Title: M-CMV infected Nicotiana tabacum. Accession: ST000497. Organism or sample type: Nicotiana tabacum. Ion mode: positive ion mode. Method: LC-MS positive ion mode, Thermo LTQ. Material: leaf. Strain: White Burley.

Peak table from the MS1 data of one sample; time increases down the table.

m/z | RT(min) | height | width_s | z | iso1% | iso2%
148.0 | 1.74 | 2.6e4 | 25 | - | - | -
160.2 | 1.74 | 2.6e4 | 16 | - | - | -
352.0 | 1.74 | 2.2e4 | 5 | - | - | -
324.2 | 1.74 | 1.3e4 | 5 | - | - | -
266.2 | 1.75 | 1.6e4 | 2 | - | - | -
352.2 | 1.75 | 1.6e4 | 3 | - | - | -
392.2 | 1.75 | 1.6e4 | 2 | - | - | -
443.3 | 1.76 | 4.8e4 | 2 | 1 | 20 | -
267.2 | 1.76 | 2.4e4 | 2 | - | - | -
395.3 | 1.76 | 2.2e4 | 2 | 1 | 33 | 22
286.3 | 1.76 | 1.7e4 | 3 | - | - | -
287.1 | 1.77 | 4.2e4 | 7 | - | - | -
262.1 | 1.77 | 3.0e4 | 3 | - | - | -
243.2 | 1.77 | 3.0e4 | 2 | - | - | -
275.3 | 1.77 | 2.2e4 | 2 | - | - | -
485.6 | 1.77 | 1.3e4 | 1 | - | - | -
209.2 | 1.78 | 4.5e4 | 2 | - | - | -
236.1 | 1.79 | 4.0e4 | 3 | - | - | -
276.1 | 1.79 | 2.2e4 | 3 | - | - | -
158.1 | 1.79 | 1.6e4 | 6 | - | - | -
82.3 | 1.79 | 1.5e4 | 1 | - | - | -
318.1 | 1.79 | 2.8e4 | 2 | - | - | -
224.1 | 1.79 | 1.9e4 | 9 | - | - | -
293.0 | 1.79 | 1.3e4 | 6 | - | - | -
455.4 | 1.79 | 1.3e4 | 2 | 1 | 26 | -
188.1 | 1.80 | 2.2e4 | 10 | - | - | -
84.0 | 1.81 | 6.2e4 | 16 | - | - | -
128.1 | 1.81 | 5.0e4 | 2 | - | - | -
281.2 | 1.81 | 2.4e4 | 3 | - | - | -
369.1 | 1.81 | 1.5e4 | 1 | 1 | 37 | -
242.1 | 1.82 | 5.6e4 | 2 | - | - | -
184.1 | 1.82 | 4.4e4 | 3 | - | - | -
114.1 | 1.82 | 4.0e4 | 2 | - | - | -
461.0 | 1.82 | 3.5e4 | 3 | 1 | 33 | 24
190.1 | 1.82 | 3.3e4 | 2 | - | - | -
307.1 | 1.82 | 2.1e4 | 3 | - | - | -
789.6 | 1.82 | 2.1e4 | 3 | 1 | 35 | 11
319.1 | 1.82 | 1.6e4 | 3 | - | - | -
291.3 | 1.82 | 2.0e4 | 2 | - | - | -
390.5 | 1.82 | 1.3e4 | 2 | - | - | -
286.1 | 1.83 | 5.1e4 | 2 | - | - | -
295.2 | 1.84 | 3.3e4 | 4 | - | - | -
335.3 | 1.84 | 1.7e4 | 2 | - | - | -
201.0 | 1.85 | 6.6e4 | 2 | - | - | -
374.2 | 1.85 | 3.1e4 | 2 | 1 | 24 | -
388.4 | 1.85 | 1.7e4 | 4 | - | - | -
232.1 | 1.85 | 1.4e4 | 10 | - | - | -
185.1 | 1.87 | 7.1e4 | 2 | - | - | -
282.2 | 1.87 | 4.4e4 | 2 | - | - | -
243.0 | 1.87 | 1.9e4 | 2 | - | - | -
298.2 | 1.87 | 2.7e4 | 2 | - | - | -
144.1 | 1.87 | 2.1e4 | 9 | - | - | -
219.1 | 1.88 | 4.4e4 | 2 | - | - | -
382.3 | 1.88 | 1.8e4 | 2 | - | - | -
333.2 | 1.88 | 1.7e4 | 2 | - | - | -
284.2 | 1.89 | 2.1e4 | 2 | - | - | -
481.5 | 1.89 | 2.0e4 | 2 | 1 | 21 | -
457.4 | 1.89 | 1.7e4 | 2 | 1 | 28 | -
249.1 | 1.89 | 1.6e4 | 2 | - | - | -
308.2 | 1.89 | 1.4e4 | 2 | - | - | -
452.1 | 1.90 | 3.6e4 | 3 | 1 | 28 | 17
303.4 | 1.90 | 2.8e4 | 7 | - | - | -
305.1 | 1.90 | 2.3e4 | 15 | - | - | -
369.0 | 1.90 | 1.7e4 | 2 | - | - | -
447.1 | 1.90 | 1.6e4 | 3 | - | - | -
302.3 | 1.90 | 3.8e4 | 2 | - | - | -
246.0 | 1.90 | 2.8e4 | 2 | - | - | -
450.1 | 1.90 | 2.4e4 | 2 | - | - | -
435.2 | 1.90 | 1.8e4 | 2 | 1 | 25 | 16
459.4 | 1.90 | 1.6e4 | 2 | 1 | 47 | -
746.6 | 1.90 | 1.5e4 | 1 | - | - | -
262.1 | 1.90 | 1.3e4 | 7 | - | - | -
538.3 | 1.90 | 1.3e4 | 2 | - | - | -
195.0 | 1.91 | 4.9e4 | 12 | - | - | -
170.2 | 1.91 | 4.7e4 | 2 | - | - | -
247.0 | 1.91 | 4.2e4 | 2 | - | - | -
342.0 | 1.91 | 3.1e4 | 2 | - | - | -
485.7 | 1.91 | 3.0e4 | 4 | - | - | -
451.0 | 1.91 | 2.4e4 | 2 | - | - | -
260.2 | 1.91 | 2.0e4 | 2 | - | - | -
521.4 | 1.91 | 1.8e4 | 2 | 1 | 31 | 23
258.2 | 1.91 | 1.6e4 | 3 | - | - | -
536.2 | 1.91 | 1.4e4 | 2 | - | - | -
368.1 | 1.91 | 1.3e4 | 2 | - | - | -
461.5 | 1.91 | 1.3e4 | 4 | - | - | -
324.1 | 1.91 | 1.4e4 | 10 | - | - | -
339.0 | 1.92 | 3.8e4 | 2 | 1 | 29 | -
627.6 | 1.92 | 3.0e4 | 2 | 1 | 38 | -
297.0 | 1.92 | 2.8e4 | 3 | - | - | -
338.0 | 1.92 | 2.7e4 | 2 | - | - | -
337.0 | 1.92 | 2.1e4 | 1 | - | - | -
336.2 | 1.92 | 1.8e4 | 2 | - | - | -
188.1 | 1.93 | 6.5e4 | 2 | - | - | -
239.0 | 1.93 | 2.7e4 | 2 | - | - | -
392.2 | 1.93 | 2.3e4 | 2 | - | - | -
443.4 | 1.93 | 2.3e4 | 3 | - | - | -
226.1 | 1.93 | 2.3e4 | 4 | - | - | -
445.1 | 1.93 | 1.8e4 | 2 | - | - | -
430.2 | 1.93 | 1.5e4 | 2 | 1 | 44 | -
352.2 | 1.93 | 1.4e4 | 2 | - | - | -
225.2 | 1.94 | 6.8e4 | 3 | - | - | -
297.2 | 1.94 | 1.7e4 | 5 | - | - | -
432.2 | 1.94 | 1.6e4 | 2 | - | - | -
296.2 | 1.94 | 1.4e4 | 4 | - | - | -
99.9 | 1.94 | 5.5e4 | 2 | - | - | -
298.2 | 1.94 | 3.6e4 | 2 | - | - | -
284.1 | 1.94 | 3.0e4 | 3 | 1 | 29 | -
270.1 | 1.94 | 2.1e4 | 3 | - | - | -
289.2 | 1.94 | 1.9e4 | 3 | - | - | -
386.1 | 1.94 | 1.4e4 | 2 | - | - | -
227.1 | 1.95 | 1.3e4 | 5 | - | - | -
233.2 | 1.97 | 1.6e4 | 3 | - | - | -
449.3 | 1.97 | 1.5e4 | 2 | 1 | 40 | -
237.1 | 1.97 | 6.0e4 | 2 | - | - | -
250.2 | 1.97 | 5.5e4 | 2 | 1 | 25 | -
176.1 | 1.97 | 4.2e4 | 2 | - | - | -
361.3 | 1.97 | 2.4e4 | 2 | - | - | -
94.3 | 1.97 | 2.2e4 | 6 | - | - | -
246.1 | 1.98 | 6.1e4 | 2 | - | - | -
138.0 | 1.98 | 3.0e4 | 3 | - | - | -
261.2 | 1.98 | 1.6e4 | 3 | - | - | -
266.0 | 1.99 | 3.6e4 | 2 | - | - | -
223.1 | 1.99 | 1.7e4 | 3 | - | - | -
207.1 | 1.99 | 1.4e4 | 8 | - | - | -
260.2 | 2.00 | 6.4e4 | 2 | - | - | -
105.1 | 2.00 | 3.4e4 | 4 | - | - | -
242.3 | 2.00 | 3.0e4 | 3 | - | - | -
408.0 | 2.00 | 1.9e4 | 3 | - | - | -
228.1 | 2.00 | 1.7e4 | 5 | - | - | -
155.1 | 2.00 | 1.6e4 | 19 | - | - | -
290.1 | 2.00 | 1.5e4 | 3 | - | - | -
400.1 | 2.01 | 6.7e4 | 3 | 1 | 30 | 12
256.1 | 2.02 | 1.8e4 | 4 | - | - | -
385.2 | 2.02 | 1.8e4 | 3 | - | - | -
485.9 | 2.02 | 1.6e4 | 1 | - | - | -
353.2 | 2.02 | 1.9e4 | 2 | - | - | -
309.2 | 2.03 | 2.0e4 | 5 | - | - | -
183.1 | 2.03 | 1.8e4 | 32 | - | - | -
473.2 | 2.03 | 1.4e4 | 2 | 1 | 38 | -
217.1 | 2.04 | 3.0e4 | 6 | - | - | -
179.2 | 2.04 | 2.5e4 | 6 | - | - | -
347.3 | 2.04 | 1.9e4 | 3 | - | - | -
222.1 | 2.05 | 1.5e4 | 7 | - | - | -
188.1 | 2.06 | 3.9e4 | 3 | - | - | -
449.4 | 2.06 | 2.5e4 | 2 | 1 | 31 | -
268.2 | 2.06 | 1.9e4 | 2 | - | - | -
248.2 | 2.07 | 1.4e4 | 3 | - | - | -
189.2 | 2.07 | 7.3e4 | 2 | - | - | -
233.2 | 2.07 | 3.5e4 | 3 | - | - | -
306.2 | 2.07 | 3.0e4 | 2 | - | - | -
218.1 | 2.08 | 3.0e4 | 3 | - | - | -
346.1 | 2.09 | 2.2e4 | 2 | - | - | -
140.1 | 2.09 | 1.5e4 | 2 | - | - | -
238.2 | 2.10 | 3.7e4 | 2 | - | - | -
341.1 | 2.10 | 2.3e4 | 2 | - | - | -
234.1 | 2.10 | 6.5e4 | 2 | - | - | -
261.2 | 2.10 | 4.3e4 | 2 | - | - | -
310.1 | 2.10 | 1.7e4 | 5 | - | - | -
293.5 | 2.12 | 2.3e4 | 3 | - | - | -
214.2 | 2.13 | 1.9e4 | 4 | - | - | -
254.1 | 2.13 | 1.7e4 | 4 | - | - | -
385.0 | 2.13 | 3.7e4 | 2 | - | - | -
385.5 | 2.13 | 1.9e4 | 4 | - | - | -
257.0 | 2.14 | 4.1e4 | 3 | - | - | -
227.0 | 2.14 | 1.9e4 | 5 | - | - | -
121.0 | 2.14 | 1.3e4 | 13 | - | - | -
332.2 | 2.15 | 3.5e4 | 2 | 1 | 20 | -
295.9 | 2.15 | 3.2e4 | 15 | - | - | -
359.1 | 2.15 | 3.2e4 | 1 | 1 | 23 | 18
235.2 | 2.15 | 2.7e4 | 3 | - | - | -
228.2 | 2.15 | 2.1e4 | 3 | - | - | -
364.3 | 2.15 | 2.0e4 | 2 | 1 | 31 | 21
336.3 | 2.15 | 1.3e4 | 2 | - | - | -
212.1 | 2.15 | 6.4e4 | 2 | - | - | -
166.1 | 2.15 | 5.2e4 | 3 | - | - | -
230.1 | 2.15 | 3.6e4 | 3 | - | - | -
247.2 | 2.16 | 3.5e4 | 2 | - | - | -
208.1 | 2.18 | 5.2e4 | 2 | - | - | -
322.6 | 2.18 | 1.4e4 | 3 | - | - | -
253.2 | 2.20 | 4.5e4 | 2 | - | - | -
354.2 | 2.21 | 2.1e4 | 2 | - | - | -
485.9 | 2.21 | 1.8e4 | 2 | - | - | -
191.1 | 2.21 | 1.6e4 | 4 | - | - | -
252.3 | 2.21 | 1.4e4 | 3 | - | - | -
387.6 | 2.21 | 1.3e4 | 2 | - | - | -
294.3 | 2.21 | 2.9e4 | 2 | - | - | -
235.3 | 2.21 | 1.5e4 | 3 | - | - | -
177.1 | 2.22 | 3.5e4 | 2 | - | - | -
264.0 | 2.22 | 1.4e4 | 4 | - | - | -
330.3 | 2.22 | 1.3e4 | 5 | - | - | -
300.4 | 2.23 | 6.4e4 | 2 | - | - | -
231.2 | 2.23 | 3.8e4 | 2 | - | - | -
303.3 | 2.23 | 3.5e4 | 2 | - | - | -
158.1 | 2.23 | 2.5e4 | 4 | - | - | -
599.5 | 2.23 | 2.1e4 | 2 | 1 | 42 | -
483.3 | 2.23 | 1.5e4 | 2 | 1 | 28 | -
361.4 | 2.23 | 1.4e4 | 4 | - | - | -
351.5 | 2.23 | 1.2e4 | 3 | - | - | -
306.2 | 2.24 | 5.8e4 | 2 | - | - | -
322.9 | 2.24 | 5.5e4 | 2 | - | - | -
307.3 | 2.24 | 3.4e4 | 2 | - | - | -
292.3 | 2.24 | 1.5e4 | 2 | - | - | -
328.2 | 2.24 | 1.3e4 | 2 | - | - | -
392.3 | 2.25 | 3.4e4 | 2 | 1 | 34 | -
223.0 | 2.25 | 1.8e4 | 2 | - | - | -
594.2 | 2.25 | 1.6e4 | 3 | - | - | -
439.3 | 2.25 | 1.4e4 | 2 | - | - | -
370.1 | 2.25 | 4.2e4 | 1 | 1 | 34 | 28
340.9 | 2.25 | 2.0e4 | 2 | - | - | -
515.2 | 2.25 | 1.6e4 | 3 | - | - | -
496.1 | 2.25 | 1.2e4 | 3 | 1 | 48 | -
838.7 | 2.26 | 4.5e4 | 2 | - | - | -
890.2 | 2.26 | 3.7e4 | 2 | - | - | -
283.0 | 2.26 | 2.9e4 | 2 | - | - | -
487.4 | 2.26 | 2.3e4 | 2 | - | - | -
440.5 | 2.26 | 2.1e4 | 3 | - | - | -
952.3 | 2.26 | 1.7e4 | 2 | - | - | -
517.5 | 2.26 | 1.7e4 | 2 | - | - | -
503.4 | 2.26 | 1.5e4 | 2 | - | - | -
684.3 | 2.26 | 1.5e4 | 2 | 1 | 24 | -
681.4 | 2.26 | 1.4e4 | 2 | - | - | -
487.9 | 2.27 | 5.7e4 | 2 | 1 | 35 | -
441.2 | 2.27 | 4.5e4 | 2 | 1 | 25 | -
82.2 | 2.27 | 1.9e4 | 3 | - | - | -
312.1 | 2.27 | 1.5e4 | 4 | - | - | -
416.4 | 2.27 | 1.3e4 | 2 | - | - | -
417.2 | 2.27 | 2.5e4 | 3 | - | - | -
414.2 | 2.28 | 3.3e4 | 2 | - | - | -
413.2 | 2.28 | 1.7e4 | 3 | - | - | -
152.1 | 2.29 | 5.9e4 | 20 | - | - | -
237.1 | 2.29 | 2.0e4 | 3 | - | - | -
409.1 | 2.29 | 1.9e4 | 3 | 1 | 31 | -
292.9 | 2.29 | 1.7e4 | 3 | - | - | -
276.2 | 2.29 | 1.6e4 | 2 | - | - | -
385.3 | 2.29 | 1.5e4 | 3 | - | - | -
227.1 | 2.29 | 2.5e4 | 2 | - | - | -
117.0 | 2.29 | 1.6e4 | 22 | - | - | -
289.2 | 2.29 | 1.6e4 | 2 | - | - | -
298.1 | 2.30 | 6.1e4 | 2 | 1 | 18 | -
338.2 | 2.30 | 3.5e4 | 2 | 1 | 21 | -
284.1 | 2.30 | 2.4e4 | 2 | - | - | -
342.2 | 2.30 | 2.4e4 | 2 | - | - | -
236.0 | 2.30 | 2.3e4 | 15 | - | - | -
267.2 | 2.30 | 2.1e4 | 2 | - | - | -
157.1 | 2.30 | 1.8e4 | 22 | - | - | -
256.2 | 2.31 | 7.3e4 | 2 | 1 | 18 | -
356.2 | 2.31 | 1.5e4 | 3 | 1 | 35 | -
355.6 | 2.32 | 1.4e4 | 2 | - | - | -
442.2 | 2.33 | 3.7e4 | 3 | - | - | -
366.2 | 2.33 | 1.4e4 | 2 | - | - | -
441.8 | 2.34 | 4.0e4 | 3 | - | - | -
188.1 | 2.34 | 3.5e4 | 5 | - | - | -
442.6 | 2.34 | 2.9e4 | 2 | - | - | -
550.3 | 2.34 | 1.4e4 | 2 | - | - | -
386.6 | 2.35 | 3.5e4 | 6 | - | - | -
159.1 | 2.35 | 3.1e4 | 19 | - | - | -
177.1 | 2.35 | 1.8e4 | 4 | - | - | -
80.2 | 2.35 | 1.6e4 | 4 | - | - | -
342.2 | 2.35 | 5.0e4 | 2 | 1 | 27 | -
312.2 | 2.35 | 2.1e4 | 3 | - | - | -
393.2 | 2.35 | 1.8e4 | 4 | - | - | -
252.2 | 2.35 | 1.8e4 | 2 | - | - | -
473.2 | 2.35 | 1.8e4 | 2 | 1 | 50 | -
474.1 | 2.35 | 1.8e4 | 5 | - | - | -
472.4 | 2.35 | 1.5e4 | 4 | - | - | -
599.5 | 2.36 | 3.2e4 | 2 | - | - | -
349.3 | 2.36 | 1.6e4 | 2 | - | - | -
347.2 | 2.36 | 1.5e4 | 3 | - | - | -
354.2 | 2.36 | 1.3e4 | 2 | - | - | -
408.0 | 2.37 | 2.3e4 | 3 | - | - | -
323.3 | 2.37 | 4.3e4 | 2 | 1 | 27 | -
376.3 | 2.37 | 1.3e4 | 2 | - | - | -
526.4 | 2.37 | 1.2e4 | 4 | - | - | -
281.1 | 2.38 | 3.7e4 | 2 | - | - | -
263.1 | 2.38 | 1.3e4 | 4 | - | - | -
138.1 | 2.39 | 3.6e4 | 2 | - | - | -
264.1 | 2.39 | 1.6e4 | 7 | - | - | -
407.2 | 2.39 | 1.3e4 | 3 | - | - | -
296.0 | 2.40 | 4.4e4 | 12 | - | - | -
253.2 | 2.40 | 2.7e4 | 2 | - | - | -
461.3 | 2.40 | 1.9e4 | 1 | - | - | -
322.2 | 2.40 | 1.8e4 | 3 | - | - | -
266.1 | 2.40 | 1.7e4 | 8 | - | - | -
268.1 | 2.40 | 1.5e4 | 9 | - | - | -
400.3 | 2.40 | 1.5e4 | 4 | - | - | -
282.2 | 2.40 | 1.4e4 | 3 | - | - | -
195.1 | 2.40 | 6.4e4 | 7 | - | - | -
403.1 | 2.40 | 2.0e4 | 2 | 1 | 25 | -
230.1 | 2.41 | 1.9e4 | 4 | - | - | -
502.1 | 2.42 | 4.2e4 | 2 | - | - | -
260.1 | 2.42 | 3.3e4 | 2 | - | - | -
340.3 | 2.42 | 1.8e4 | 2 | - | - | -
265.3 | 2.43 | 1.8e4 | 5 | - | - | -
353.2 | 2.43 | 1.8e4 | 3 | - | - | -
273.2 | 2.43 | 1.3e4 | 4 | - | - | -
351.4 | 2.43 | 1.3e4 | 3 | - | - | -
105.2 | 2.44 | 4.1e4 | 2 | - | - | -
442.0 | 2.44 | 3.8e4 | 2 | 1 | 15 | -
446.1 | 2.44 | 1.9e4 | 11 | - | - | -
129.0 | 2.44 | 1.7e4 | 15 | - | - | -
172.1 | 2.45 | 2.7e4 | 5 | - | - | -
375.1 | 2.45 | 1.4e4 | 2 | - | - | -
189.1 | 2.46 | 4.2e4 | 2 | - | - | -
374.2 | 2.46 | 2.2e4 | 4 | - | - | -
335.1 | 2.46 | 1.9e4 | 6 | - | - | -
86.2 | 2.46 | 1.5e4 | 23 | - | - | -
373.5 | 2.46 | 1.3e4 | 5 | - | - | -
362.3 | 2.47 | 1.3e4 | 3 | - | - | -
176.1 | 2.48 | 3.7e4 | 4 | - | - | -
85.1 | 2.48 | 3.4e4 | 22 | - | - | -
162.1 | 2.48 | 2.6e4 | 18 | - | - | -
372.0 | 2.48 | 1.3e4 | 3 | - | - | -
583.7 | 2.48 | 4.6e4 | 3 | - | - | -
389.5 | 2.48 | 3.7e4 | 10 | - | - | -
292.4 | 2.48 | 3.5e4 | 4 | - | - | -
216.1 | 2.48 | 2.9e4 | 5 | - | - | -
376.2 | 2.48 | 2.0e4 | 4 | 1 | 42 | 27
322.7 | 2.48 | 1.9e4 | 2 | - | - | -
323.4 | 2.48 | 1.4e4 | 2 | - | - | -
118.0 | 2.49 | 4.5e4 | 22 | - | - | -
272.2 | 2.49 | 1.9e4 | 4 | - | - | -
242.2 | 2.49 | 1.5e4 | 5 | - | - | -
308.1 | 2.50 | 1.8e4 | 3 | - | - | -
309.6 | 2.50 | 1.3e4 | 5 | - | - | -
106.9 | 2.50 | 1.3e4 | 17 | - | - | -
333.4 | 2.51 | 4.6e4 | 2 | - | - | -
262.2 | 2.51 | 3.9e4 | 2 | - | - | -
94.1 | 2.51 | 2.8e4 | 56 | - | - | -
416.4 | 2.51 | 2.0e4 | 3 | - | - | -
334.4 | 2.51 | 1.9e4 | 3 | - | - | -
330.4 | 2.51 | 2.1e4 | 2 | 1 | 24 | -
263.2 | 2.51 | 1.3e4 | 3 | - | - | -
227.1 | 2.52 | 5.7e4 | 1 | - | - | -
392.0 | 2.52 | 4.0e4 | 2 | - | - | -
145.1 | 2.52 | 3.3e4 | 3 | - | - | -
496.4 | 2.52 | 3.2e4 | 2 | - | - | -
604.2 | 2.52 | 2.8e4 | 3 | 1 | 14 | 7
497.5 | 2.52 | 2.1e4 | 2 | 1 | 51 | -
276.0 | 2.52 | 1.9e4 | 2 | 1 | 31 | -
405.4 | 2.52 | 1.6e4 | 4 | - | - | -
145.9 | 2.53 | 3.8e4 | 3 | - | - | -
301.2 | 2.53 | 3.5e4 | 23 | - | - | -
356.1 | 2.53 | 2.5e4 | 2 | 1 | 35 | -
201.0 | 2.54 | 3.7e4 | 14 | - | - | -
294.5 | 2.54 | 2.0e4 | 3 | - | - | -
226.2 | 2.54 | 1.3e4 | 17 | - | - | -
413.2 | 2.54 | 3.6e4 | 2 | - | - | -
218.1 | 2.56 | 2.8e4 | 7 | - | - | -
668.0 | 2.56 | 1.4e4 | 2 | - | - | -
193.2 | 2.57 | 2.1e4 | 2 | - | - | -
426.0 | 2.57 | 2.1e4 | 4 | - | - | -
254.2 | 2.57 | 1.5e4 | 2 | - | - | -
232.1 | 2.57 | 2.5e4 | 3 | - | - | -
230.1 | 2.57 | 2.0e4 | 5 | - | - | -
344.1 | 2.58 | 1.9e4 | 3 | - | - | -
156.2 | 2.58 | 1.3e4 | 5 | - | - | -
263.1 | 2.59 | 2.1e4 | 2 | - | - | -
295.8 | 2.60 | 4.8e4 | 7 | - | - | -
286.9 | 2.60 | 2.9e4 | 4 | - | - | -
637.7 | 2.60 | 2.4e4 | 2 | 1 | 26 | -
483.9 | 2.60 | 1.6e4 | 5 | - | - | -
561.0 | 2.60 | 1.4e4 | 2 | - | - | -
258.3 | 2.60 | 1.8e4 | 3 | - | - | -
125.0 | 2.60 | 1.4e4 | 23 | - | - | -
251.2 | 2.60 | 1.3e4 | 5 | - | - | -
252.0 | 2.61 | 3.4e4 | 2 | - | - | -
237.1 | 2.61 | 1.9e4 | 3 | - | - | -
250.1 | 2.61 | 1.7e4 | 2 | - | - | -
219.1 | 2.62 | 5.1e4 | 2 | - | - | -
179.1 | 2.62 | 4.2e4 | 2 | - | - | -
213.2 | 2.62 | 4.0e4 | 2 | - | - | -
215.0 | 2.62 | 3.3e4 | 2 | - | - | -
227.1 | 2.62 | 2.7e4 | 2 | - | - | -
229.1 | 2.62 | 1.6e4 | 3 | - | - | -
143.1 | 2.63 | 2.5e4 | 23 | - | - | -
225.1 | 2.63 | 2.4e4 | 3 | - | - | -
240.2 | 2.63 | 2.1e4 | 2 | - | - | -
545.1 | 2.63 | 2.0e4 | 4 | 1 | 22 | -
228.1 | 2.63 | 1.8e4 | 2 | - | - | -
221.2 | 2.63 | 7.2e4 | 2 | - | - | -
403.3 | 2.63 | 2.7e4 | 3 | - | - | -
290.4 | 2.63 | 2.6e4 | 2 | - | - | -
222.2 | 2.63 | 2.4e4 | 2 | - | - | -
248.2 | 2.63 | 2.3e4 | 2 | - | - | -
289.2 | 2.63 | 1.9e4 | 7 | - | - | -
544.5 | 2.63 | 1.2e4 | 3 | - | - | -
337.9 | 2.64 | 6.0e4 | 1 | - | - | -
220.1 | 2.64 | 5.3e4 | 3 | - | - | -
436.0 | 2.64 | 4.1e4 | 2 | - | - | -
265.2 | 2.64 | 3.9e4 | 2 | - | - | -
306.3 | 2.64 | 3.4e4 | 2 | - | - | -
421.2 | 2.64 | 2.2e4 | 3 | - | - | -
469.0 | 2.64 | 1.9e4 | 2 | - | - | -
365.3 | 2.64 | 1.9e4 | 3 | - | - | -
557.2 | 2.64 | 1.7e4 | 3 | - | - | -
299.3 | 2.64 | 1.7e4 | 5 | - | - | -
243.1 | 2.64 | 1.6e4 | 3 | - | - | -
429.0 | 2.64 | 1.5e4 | 4 | - | - | -
426.5 | 2.64 | 1.3e4 | 5 | - | - | -
281.0 | 2.64 | 1.3e4 | 4 | - | - | -
